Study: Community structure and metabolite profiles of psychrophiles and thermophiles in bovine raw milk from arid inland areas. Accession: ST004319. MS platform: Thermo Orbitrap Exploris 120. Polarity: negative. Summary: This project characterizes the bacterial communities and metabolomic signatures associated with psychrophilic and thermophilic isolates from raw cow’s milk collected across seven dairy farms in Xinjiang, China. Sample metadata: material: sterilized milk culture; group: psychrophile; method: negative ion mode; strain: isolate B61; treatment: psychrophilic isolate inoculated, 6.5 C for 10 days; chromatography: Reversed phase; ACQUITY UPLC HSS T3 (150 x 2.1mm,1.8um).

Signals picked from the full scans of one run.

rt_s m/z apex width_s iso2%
385 843.156 8.4e4 3 -
385 956.189 7.6e4 2 -
385 777.167 7.5e4 4 -
385 930.610 6.0e4 15 -
385 701.132 5.7e4 4 -
385 455.272 4.3e4 3 -
385 578.214 3.7e4 2 -
385 489.278 1.6e5 2 -
385 537.006 1.4e5 2 -
385 925.114 1.0e5 3 -
385 890.198 5.8e4 7 -
385 813.337 4.5e4 2 -
385 156.978 4.4e4 5 -
385 768.117 4.4e4 5 -
385 686.479 4.0e4 5 -
385 122.000 3.4e4 3 -
385 535.009 1.9e5 3 -
385 665.104 4.7e4 3 -
385 938.221 1.0e5 6 -
385 847.476 7.1e4 10 -
385 616.142 6.6e4 8 -
385 224.028 5.8e4 4 -
385 393.268 5.7e4 6 -
385 698.596 5.2e4 6 -
385 954.209 5.2e4 5 -
385 523.332 4.9e4 4 -
385 136.863 4.9e4 4 -
385 699.169 4.4e4 3 -
385 744.557 4.2e4 2 -
385 778.393 4.0e4 4 -
386 445.085 6.1e4 5 -
386 671.083 4.8e4 8 -
386 528.182 4.4e4 2 -
386 794.549 3.3e4 4 -
386 529.643 1.8e5 2 -
386 270.216 6.6e4 3 -
386 475.201 5.8e4 7 -
386 717.161 5.3e4 16 -
386 527.648 5.2e4 1 -
386 129.056 4.9e4 7 -
386 422.080 4.5e4 2 -
386 675.113 4.1e4 2 -
386 934.186 2.0e5 2 -
386 527.093 7.0e4 6 -
386 179.056 6.7e4 34 -
386 151.015 6.6e4 32 -
386 989.127 6.1e4 1 -
386 101.912 5.5e4 2 -
386 902.524 5.3e4 10 -
386 922.693 5.0e4 6 -
386 520.178 4.0e4 3 -
387 423.234 7.1e4 12 -
387 493.339 6.7e4 13 -
387 263.999 6.7e4 1 -
387 383.071 6.5e4 29 -
387 789.549 5.5e4 4 -
387 729.546 5.2e4 5 -
387 572.339 5.1e4 4 -
387 325.185 4.8e4 4 -
387 742.149 1.5e5 4 -
387 328.114 1.1e5 27 -
387 841.179 9.3e4 3 -
387 797.090 8.7e4 4 -
387 718.157 5.7e4 3 -
387 621.274 4.9e4 3 -
387 578.215 4.5e4 2 -
387 810.198 4.5e4 2 -
387 455.028 3.7e4 2 -
387 501.073 1.3e5 33 -
387 371.066 1.2e5 3 -
387 349.242 7.2e4 14 -
387 696.472 5.6e4 7 -
388 649.143 7.2e4 3 -
388 285.244 4.2e4 3 -
388 412.250 1.6e5 2 -
388 599.021 1.1e5 2 -
388 649.468 1.0e5 3 -
388 905.192 9.7e4 3 -
388 814.562 7.2e4 26 -
388 303.233 6.8e4 5 -
388 693.135 5.9e4 3 -
388 122.000 5.7e4 3 -
388 601.019 5.1e4 1 -
388 743.155 4.9e4 3 -
388 702.509 4.6e4 3 -
388 293.213 4.3e4 2 -
388 658.191 4.2e4 3 -
388 719.617 4.0e4 1 -
388 509.101 1.9e5 11 -
388 649.022 8.6e4 2 -
388 597.315 7.1e4 25 -
388 998.200 6.7e4 2 -
388 383.907 5.5e4 2 -
388 686.478 4.3e4 2 -
388 455.272 4.2e4 6 -
388 923.203 3.9e4 2 -
388 714.128 3.9e4 3 -
388 372.158 3.8e4 2 -
388 463.311 1.5e5 22 -
388 432.195 1.4e5 68 -
